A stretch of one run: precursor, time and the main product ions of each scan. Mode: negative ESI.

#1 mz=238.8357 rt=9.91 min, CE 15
238.836	1000
115.922	512
117.918	118
227.057	114
99.925	100
130.908	81
207.041	76

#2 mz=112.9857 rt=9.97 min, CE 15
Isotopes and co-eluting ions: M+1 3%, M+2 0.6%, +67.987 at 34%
52.930	1000
99.927	641
88.095	316
104.983	195
107.059	186
86.923	178
100.056	162
95.038	130

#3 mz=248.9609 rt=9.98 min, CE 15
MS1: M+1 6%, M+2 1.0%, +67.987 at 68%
112.986	1000
153.268	974
183.635	447
232.832	421
96.661	394

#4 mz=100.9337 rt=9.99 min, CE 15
83.932	1000
100.934	1000

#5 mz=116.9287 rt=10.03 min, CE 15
99.927	1000
116.928	191
99.923	191
104.921	101
101.924	84

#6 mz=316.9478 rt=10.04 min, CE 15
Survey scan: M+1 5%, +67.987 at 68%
116.929	1000
185.998	738
275.100	672
265.306	558
238.995	475
288.111	394
212.062	377
218.045	328
87.043	321
180.958	295
299.834	295
163.054	279
214.008	262
223.850	246

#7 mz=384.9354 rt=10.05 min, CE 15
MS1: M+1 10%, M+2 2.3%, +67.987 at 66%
100.939	1000
112.984	930
114.935	930
134.980	907
116.930	860
206.901	837
370.080	721
186.945	698
300.152	651
112.999	628
246.070	582
115.919	558
224.072	512
236.890	465
253.043	419
99.921	395

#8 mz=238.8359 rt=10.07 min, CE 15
207.041	1000
238.838	545
115.920	531
238.833	518
99.927	449
93.046	326
143.036	306
116.930	224
150.917	204
181.048	184
181.161	173
92.905	153

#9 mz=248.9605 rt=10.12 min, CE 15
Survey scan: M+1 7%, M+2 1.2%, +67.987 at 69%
97.029	1000
159.184	1000
100.933	978
110.000	950

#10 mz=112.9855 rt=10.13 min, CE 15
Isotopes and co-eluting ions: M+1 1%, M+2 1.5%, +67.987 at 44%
99.926	1000
50.274	198

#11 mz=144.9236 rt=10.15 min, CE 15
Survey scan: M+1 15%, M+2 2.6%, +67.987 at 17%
100.933	1000

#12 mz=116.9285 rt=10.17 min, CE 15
99.926	1000
92.876	230
104.996	229
100.924	175
93.096	168
68.899	153
55.899	130
116.928	119
84.951	107
107.013	103
109.974	77
87.869	68
56.046	61
100.928	31

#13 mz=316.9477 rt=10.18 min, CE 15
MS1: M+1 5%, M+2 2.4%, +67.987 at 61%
112.986	1000
301.013	787
262.065	617
119.059	596
162.910	553
298.802	532
148.088	489
249.153	362
138.838	340
206.895	340

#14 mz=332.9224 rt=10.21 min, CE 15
265.148	1000
112.986	121
266.961	78
206.898	70
285.993	70
123.066	59
199.848	57
267.141	57
196.871	54
151.110	48
265.306	46
258.878	43
167.050	40
266.150	40

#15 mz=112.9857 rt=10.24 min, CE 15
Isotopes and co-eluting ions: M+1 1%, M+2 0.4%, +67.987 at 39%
99.925	1000

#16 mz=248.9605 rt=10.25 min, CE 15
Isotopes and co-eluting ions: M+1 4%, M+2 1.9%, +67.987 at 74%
204.956	1000
116.929	724
204.992	621
213.960	621

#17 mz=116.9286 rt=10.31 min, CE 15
99.927	1000
90.936	199
65.032	169
100.098	118
116.926	92
56.058	82
93.896	72

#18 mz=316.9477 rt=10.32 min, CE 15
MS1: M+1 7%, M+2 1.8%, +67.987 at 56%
191.086	1000
209.995	894
116.928	681
155.882	681
112.985	511
222.066	447
161.967	426
99.930	404
219.991	404
207.944	340

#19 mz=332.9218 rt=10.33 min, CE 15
265.147	1000
265.153	338
266.150	149
116.928	132
193.967	77
196.023	52
162.948	47
221.125	47
214.911	41

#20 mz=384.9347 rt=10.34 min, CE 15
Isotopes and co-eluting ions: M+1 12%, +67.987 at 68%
92.906	1000
208.075	741
238.835	707
288.188	638
112.985	535
272.789	328
366.188	310
160.961	293
222.218	293
236.051	276
371.168	276

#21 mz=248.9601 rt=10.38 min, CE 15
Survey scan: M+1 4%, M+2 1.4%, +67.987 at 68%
99.925	1000
223.079	939
62.364	849
113.174	455

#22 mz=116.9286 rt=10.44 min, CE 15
99.926	1000
101.923	257
114.016	248
116.930	153
50.075	118
80.976	109
97.981	94
90.926	89
109.105	84
84.944	78
75.982	74
116.926	47

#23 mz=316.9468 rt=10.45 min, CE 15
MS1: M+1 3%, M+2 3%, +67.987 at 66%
120.916	1000
115.923	466
134.896	409
112.988	396
173.085	386
97.931	330
138.909	261
249.054	239
171.984	216
258.000	216
99.924	182
254.987	182
236.834	170

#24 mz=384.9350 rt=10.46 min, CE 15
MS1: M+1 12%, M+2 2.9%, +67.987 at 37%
117.050	1000
178.883	478
116.930	464
206.897	464
239.837	449
92.904	377
112.984	319
180.972	319
138.911	275
139.147	217
214.930	217
239.142	217
300.813	203

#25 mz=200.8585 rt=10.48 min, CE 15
179.012	1000

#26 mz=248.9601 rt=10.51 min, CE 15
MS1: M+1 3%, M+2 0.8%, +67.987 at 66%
149.025	1000
211.991	489
191.224	426

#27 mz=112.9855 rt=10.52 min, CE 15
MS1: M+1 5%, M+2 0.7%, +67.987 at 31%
99.925	1000

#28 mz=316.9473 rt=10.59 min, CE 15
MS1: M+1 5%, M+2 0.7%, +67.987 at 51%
112.985	1000
163.972	387
241.125	297
306.061	234
193.049	198
104.024	179
251.069	135

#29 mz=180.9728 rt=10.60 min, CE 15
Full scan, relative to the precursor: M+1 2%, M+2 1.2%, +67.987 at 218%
119.052	1000
137.040	844
136.937	594
113.723	469

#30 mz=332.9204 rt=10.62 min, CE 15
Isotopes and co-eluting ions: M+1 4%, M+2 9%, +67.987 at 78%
265.145	1000
96.960	954
116.931	395
99.927	349
113.989	326
231.139	314
229.085	302
190.993	256
112.984	221
167.036	198
267.145	186
189.971	174
316.011	174
195.061	163

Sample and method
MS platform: Waters SYNAPT G2-S
